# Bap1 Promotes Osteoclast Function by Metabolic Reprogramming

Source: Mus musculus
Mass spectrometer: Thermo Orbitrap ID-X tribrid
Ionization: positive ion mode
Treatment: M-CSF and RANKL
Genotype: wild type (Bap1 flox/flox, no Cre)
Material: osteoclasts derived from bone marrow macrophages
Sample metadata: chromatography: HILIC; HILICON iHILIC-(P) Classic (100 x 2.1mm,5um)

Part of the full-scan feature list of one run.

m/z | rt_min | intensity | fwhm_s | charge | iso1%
158.154 | 6.99 | 4.4e4 | 53 | - | -
200.176 | 6.99 | 3.9e4 | 15 | - | -
722.360 | 6.99 | 3.6e4 | 9 | 3 | 105
115.123 | 6.99 | 2.8e4 | 60 | - | -
290.269 | 6.99 | 2.6e4 | 134 | - | -
392.112 | 6.99 | 2.2e4 | 8 | - | -
219.098 | 6.99 | 1.7e4 | 9 | - | -
426.246 | 6.99 | 1.5e4 | 9 | - | -
647.111 | 6.99 | 1.5e4 | 7 | - | -
213.627 | 6.99 | 1.4e4 | 8 | - | -
272.172 | 6.99 | 1.3e4 | 30 | - | -
244.191 | 6.99 | 9.5e3 | 114 | - | -
680.480 | 6.99 | 9.2e3 | 86 | - | -
113.107 | 6.99 | 9.1e3 | 19 | - | -
165.102 | 6.99 | 6.6e3 | 24 | - | -
130.123 | 6.99 | 6.3e3 | 15 | - | -
332.193 | 6.99 | 6.0e3 | 13 | - | -
101.107 | 6.99 | 5.1e3 | 9 | - | -
262.238 | 6.99 | 5.0e3 | 59 | - | -
580.794 | 7.02 | 1.3e4 | 8 | - | -
123.092 | 7.02 | 1.3e4 | 423 | - | -
257.150 | 7.02 | 7.5e3 | 110 | - | -
214.099 | 7.02 | 7.0e3 | 43 | - | -
155.082 | 7.02 | 6.9e3 | 40 | - | -
491.257 | 7.02 | 6.4e3 | 9 | - | -
124.087 | 7.05 | 8.4e4 | 31 | - | -
544.322 | 7.05 | 6.5e4 | 11 | 2 | 42
486.783 | 7.05 | 5.4e4 | 9 | 2 | 45
605.289 | 7.05 | 5.3e4 | 11 | 1 | 24
428.036 | 7.05 | 3.9e4 | 9 | - | -
333.188 | 7.05 | 2.0e4 | 13 | - | -
290.146 | 7.05 | 2.0e4 | 11 | - | -
133.063 | 7.05 | 1.5e4 | 28 | - | -
447.259 | 7.05 | 1.4e4 | 9 | 3 | 72
319.161 | 7.05 | 1.4e4 | 9 | - | -
129.077 | 7.05 | 1.2e4 | 96 | - | -
498.132 | 7.05 | 1.1e4 | 13 | - | -
381.108 | 7.05 | 9.5e3 | 8 | - | -
432.738 | 7.05 | 9.4e3 | 9 | - | -
318.191 | 7.05 | 5.7e3 | 17 | - | -
530.299 | 7.08 | 1.8e5 | 11 | 2 | 49
748.298 | 7.08 | 4.6e4 | 9 | - | -
477.242 | 7.08 | 4.2e4 | 11 | 1 | 19
392.214 | 7.08 | 3.8e4 | 11 | - | -
642.644 | 7.08 | 3.1e4 | 11 | 3 | 111
228.196 | 7.08 | 2.4e4 | 143 | - | -
433.240 | 7.08 | 2.2e4 | 11 | - | -
165.113 | 7.08 | 2.0e4 | 104 | - | -
244.166 | 7.08 | 2.0e4 | 17 | - | -
993.224 | 7.08 | 1.5e4 | 8 | - | -
560.274 | 7.08 | 1.2e4 | 13 | - | -
194.118 | 7.08 | 9.1e3 | 32 | - | -
163.098 | 7.08 | 8.7e3 | 90 | - | -
153.102 | 7.08 | 5.8e3 | 15 | - | -
262.151 | 7.12 | 7.7e4 | 11 | - | -
552.283 | 7.12 | 3.7e4 | 9 | 2 | 56
463.588 | 7.12 | 3.5e4 | 11 | 3 | 63
322.070 | 7.12 | 3.5e4 | 8 | - | -
368.525 | 7.12 | 2.7e4 | 9 | 3 | 43
289.162 | 7.12 | 2.0e4 | 11 | - | -
377.178 | 7.12 | 1.7e4 | 11 | - | -
614.338 | 7.12 | 1.7e4 | 9 | 2 | 61
409.895 | 7.12 | 1.5e4 | 8 | - | -
339.097 | 7.12 | 1.2e4 | 8 | - | -
562.155 | 7.12 | 9.7e3 | 8 | - | -
131.082 | 7.12 | 6.9e3 | 23 | - | -
315.076 | 7.12 | 6.4e3 | 19 | - | -
138.091 | 7.15 | 1.4e5 | 11 | - | -
268.104 | 7.15 | 8.0e4 | 9 | - | -
717.705 | 7.15 | 6.3e4 | 11 | 3 | 117
329.193 | 7.15 | 3.1e4 | 13 | - | -
235.913 | 7.15 | 2.9e4 | 141 | - | -
191.066 | 7.15 | 2.5e4 | 11 | - | -
585.746 | 7.15 | 2.5e4 | 11 | 2 | 71
275.171 | 7.15 | 1.9e4 | 21 | - | -
213.048 | 7.15 | 1.8e4 | 8 | - | -
538.781 | 7.15 | 1.4e4 | 9 | - | -
568.837 | 7.15 | 1.4e4 | 8 | - | -
460.252 | 7.15 | 1.3e4 | 11 | - | -
489.750 | 7.15 | 9.5e3 | 9 | - | -
168.077 | 7.15 | 8.8e3 | 86 | - | -
137.046 | 7.15 | 8.0e3 | 15 | - | -
186.112 | 7.15 | 7.2e3 | 88 | - | -
87.055 | 7.15 | 5.9e3 | 11 | - | -
187.108 | 7.15 | 5.1e3 | 11 | - | -
234.145 | 7.18 | 1.3e5 | 9 | - | -
301.187 | 7.18 | 6.9e4 | 11 | - | -
348.070 | 7.18 | 3.9e4 | 13 | - | -
233.915 | 7.18 | 2.9e4 | 136 | - | -
438.264 | 7.18 | 2.4e4 | 15 | - | -
261.156 | 7.18 | 2.2e4 | 11 | - | -
214.144 | 7.18 | 1.9e4 | 215 | - | -
517.285 | 7.18 | 1.8e4 | 9 | 2 | 59
175.119 | 7.18 | 1.8e4 | 9 | - | -
504.285 | 7.18 | 1.7e4 | 19 | - | -
538.531 | 7.18 | 1.7e4 | 9 | - | -
612.817 | 7.18 | 1.3e4 | 17 | - | -
365.207 | 7.18 | 1.2e4 | 71 | - | -
70.065 | 7.18 | 9.8e3 | 38 | - | -
348.140 | 7.18 | 9.8e3 | 9 | - | -
140.082 | 7.18 | 8.5e3 | 70 | - | -
212.128 | 7.18 | 6.9e3 | 62 | - | -
114.103 | 7.18 | 5.4e3 | 42 | - | -
161.082 | 7.18 | 5.2e3 | 19 | - | -
115.087 | 7.21 | 9.8e4 | 13 | - | -
88.076 | 7.21 | 3.7e4 | 15 | - | -
522.203 | 7.21 | 2.9e4 | 13 | - | -
663.326 | 7.21 | 2.9e4 | 9 | 2 | 58
174.077 | 7.21 | 1.8e4 | 145 | - | -
611.090 | 7.21 | 1.7e4 | 9 | - | -
644.300 | 7.21 | 1.5e4 | 8 | - | -
527.159 | 7.21 | 1.5e4 | 11 | - | -
559.774 | 7.21 | 1.5e4 | 8 | - | -
298.097 | 7.21 | 1.4e4 | 43 | - | -
87.092 | 7.21 | 1.1e4 | 26 | - | -
352.208 | 7.21 | 1.1e4 | 8 | - | -
549.296 | 7.21 | 1.1e4 | 8 | - | -
420.220 | 7.21 | 1.0e4 | 17 | - | -
96.056 | 7.21 | 8.5e3 | 13 | - | -
333.086 | 7.21 | 7.1e3 | 75 | - | -
212.101 | 7.21 | 6.0e3 | 36 | - | -
195.138 | 7.21 | 5.9e3 | 17 | - | -
193.134 | 7.21 | 4.9e3 | 13 | - | -
171.113 | 7.24 | 1.1e5 | 13 | - | -
124.087 | 7.24 | 8.4e4 | 45 | 1 | 8
190.119 | 7.24 | 3.1e4 | 11 | - | -
375.199 | 7.24 | 2.8e4 | 11 | - | -
346.041 | 7.24 | 2.3e4 | 8 | - | -
304.162 | 7.24 | 1.8e4 | 15 | - | -
106.053 | 7.24 | 1.7e4 | 73 | - | -
469.050 | 7.24 | 1.6e4 | 9 | - | -
338.077 | 7.24 | 1.5e4 | 9 | - | -
247.140 | 7.24 | 1.3e4 | 9 | - | -
789.409 | 7.24 | 8.7e3 | 9 | - | -
142.948 | 7.24 | 8.3e3 | 15 | - | -
220.925 | 7.24 | 7.3e3 | 9 | - | -
181.122 | 7.24 | 6.8e3 | 56 | - | -
349.183 | 7.27 | 1.5e5 | 9 | 1 | 16
243.026 | 7.27 | 1.8e4 | 13 | - | -
390.210 | 7.27 | 1.6e4 | 11 | - | -
283.019 | 7.27 | 1.3e4 | 15 | - | -
261.037 | 7.27 | 1.2e4 | 9 | - | -
439.894 | 7.27 | 1.2e4 | 9 | 3 | 104
173.092 | 7.27 | 9.2e3 | 8 | - | -
105.070 | 7.27 | 8.9e3 | 92 | - | -
119.086 | 7.27 | 5.5e3 | 11 | - | -
314.692 | 7.30 | 4.2e4 | 9 | - | -
142.061 | 7.30 | 3.3e4 | 107 | - | -
691.652 | 7.30 | 2.2e4 | 8 | 3 | 79
484.117 | 7.30 | 1.9e4 | 9 | - | -
455.090 | 7.30 | 1.8e4 | 9 | - | -
226.180 | 7.30 | 1.6e4 | 138 | - | -
223.075 | 7.30 | 1.5e4 | 8 | - | -
178.123 | 7.30 | 1.4e4 | 132 | - | -
329.157 | 7.30 | 1.1e4 | 17 | - | -
139.050 | 7.30 | 9.2e3 | 59 | - | -
427.746 | 7.30 | 8.5e3 | 8 | - | -
150.091 | 7.30 | 8.0e3 | 71 | - | -
708.255 | 7.30 | 7.4e3 | 8 | - | -
730.237 | 7.30 | 7.1e3 | 9 | - | -
146.165 | 7.30 | 6.7e3 | 17 | - | -
162.009 | 7.30 | 6.5e3 | 25 | - | -
438.766 | 7.30 | 5.7e3 | 15 | - | -
146.980 | 7.34 | 1.6e5 | 58 | - | -
321.177 | 7.34 | 1.5e5 | 9 | 1 | 14
423.233 | 7.34 | 3.8e4 | 9 | 2 | 38
532.187 | 7.34 | 3.5e4 | 9 | - | -
727.692 | 7.34 | 2.7e4 | 9 | 3 | 139
338.065 | 7.34 | 2.5e4 | 8 | - | -
351.711 | 7.34 | 1.9e4 | 11 | - | -
296.098 | 7.34 | 1.8e4 | 9 | - | -
141.113 | 7.34 | 1.3e4 | 15 | - | -
98.073 | 7.34 | 1.2e4 | 54 | - | -
217.166 | 7.34 | 9.2e3 | 13 | - | -
583.817 | 7.34 | 8.6e3 | 11 | - | -
376.194 | 7.34 | 7.8e3 | 11 | - | -
230.186 | 7.37 | 1.7e5 | 13 | 1 | 13
589.044 | 7.37 | 9.4e4 | 11 | 1 | 14
115.087 | 7.37 | 9.1e4 | 11 | - | -
363.853 | 7.37 | 2.9e4 | 9 | 3 | 60
611.026 | 7.37 | 2.6e4 | 11 | - | -
651.096 | 7.37 | 2.4e4 | 9 | - | -
631.149 | 7.37 | 2.2e4 | 8 | - | -
111.067 | 7.37 | 1.6e4 | 148 | - | -
241.155 | 7.37 | 8.0e3 | 103 | - | -
211.133 | 7.37 | 7.5e3 | 15 | - | -
89.071 | 7.37 | 6.6e3 | 15 | - | -
153.077 | 7.37 | 6.1e3 | 23 | - | -
567.062 | 7.40 | 5.5e4 | 11 | 1 | 22
142.086 | 7.40 | 4.8e4 | 13 | - | -
422.036 | 7.40 | 4.0e4 | 11 | - | -
545.275 | 7.40 | 3.0e4 | 9 | 2 | 61
383.218 | 7.40 | 1.2e4 | 130 | - | -
151.061 | 7.40 | 8.0e3 | 42 | - | -
144.102 | 7.40 | 8.0e3 | 15 | - | -
430.222 | 7.40 | 7.1e3 | 8 | - | -
188.128 | 7.40 | 6.9e3 | 90 | - | -
136.112 | 7.40 | 6.8e3 | 60 | - | -
201.160 | 7.40 | 6.0e3 | 9 | - | -
101.060 | 7.40 | 5.7e3 | 49 | - | -
